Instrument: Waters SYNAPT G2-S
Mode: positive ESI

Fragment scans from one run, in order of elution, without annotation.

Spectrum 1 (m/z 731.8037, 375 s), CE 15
120.078:65 129.102:59 534.792:67 564.581:60 599.739:76 646.961:67 661.945:66 672.551:84 704.477:100 719.945:60 722.014:62 723.283:66 729.554:60 731.810:66

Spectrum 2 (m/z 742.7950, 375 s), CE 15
133.063:60 285.998:93 374.159:86 398.261:60 500.139:63 569.971:73 585.142:78 637.724:65 660.201:62 669.579:89 685.824:100 698.755:69 709.127:71 742.791:75

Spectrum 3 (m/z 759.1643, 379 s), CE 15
495.281:60 510.966:49 535.920:73 584.771:52 599.681:68 599.870:75 648.726:100 689.529:66 708.881:84 713.838:55 731.526:60 741.356:75 752.317:52 755.565:53

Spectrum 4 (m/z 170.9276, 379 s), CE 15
100.074:35 103.945:100 104.008:46 110.924:38 112.924:50 112.957:80 114.918:78 128.059:48 129.070:42 130.067:56 132.047:48 138.949:44 155.064:74 156.091:60

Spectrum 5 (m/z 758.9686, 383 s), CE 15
173.091:94 189.035:47 365.094:52 565.318:33 611.269:38 636.971:39 680.863:34 689.041:86 708.573:42 716.671:49 725.005:34 730.255:100 731.631:37 744.857:42

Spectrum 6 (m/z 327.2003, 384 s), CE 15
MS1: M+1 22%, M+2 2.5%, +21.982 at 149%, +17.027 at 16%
105.073:67 115.091:71 129.068:95 143.059:95 143.116:62 176.002:100 176.122:64 198.065:77 199.080:79 209.874:96 238.011:68 247.044:76 270.976:79 312.168:67

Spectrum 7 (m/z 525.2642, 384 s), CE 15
110.073:33 129.104:54 136.076:33 186.106:28 186.125:22 195.115:28 229.158:22 271.061:100 406.168:22 432.870:28 470.719:28 490.273:22 499.231:26 506.596:24

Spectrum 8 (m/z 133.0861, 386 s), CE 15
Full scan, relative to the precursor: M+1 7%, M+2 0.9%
104.061:14 106.064:8 106.069:47 107.071:12 117.059:13 117.963:100 118.052:35 119.037:23 119.059:15 122.912:14 126.164:18 133.087:53

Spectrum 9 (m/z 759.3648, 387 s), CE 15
173.093:84 357.662:74 477.222:87 637.237:80 648.279:72 684.715:87 704.346:100 715.338:90 715.858:83 731.332:75 745.317:92 751.469:71 753.696:73 757.618:84

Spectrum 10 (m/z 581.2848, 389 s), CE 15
110.072:100 115.088:33 129.067:30 141.102:34 142.122:30 420.207:32 514.519:33 523.284:48 539.566:38 563.221:35 567.875:31 569.228:33 571.604:40 581.283:38

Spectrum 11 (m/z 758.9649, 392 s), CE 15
101.071:61 110.070:45 205.096:44 238.042:66 255.147:48 301.115:46 438.192:61 466.220:55 538.229:60 670.817:43 680.285:76 685.991:57 740.650:53 757.387:100

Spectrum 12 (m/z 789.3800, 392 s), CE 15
129.102:22 136.062:11 541.770:19 632.181:12 748.838:12 756.361:12 774.272:10 776.085:13 779.042:13 779.382:16 780.028:16 780.377:14 781.787:16 789.377:100
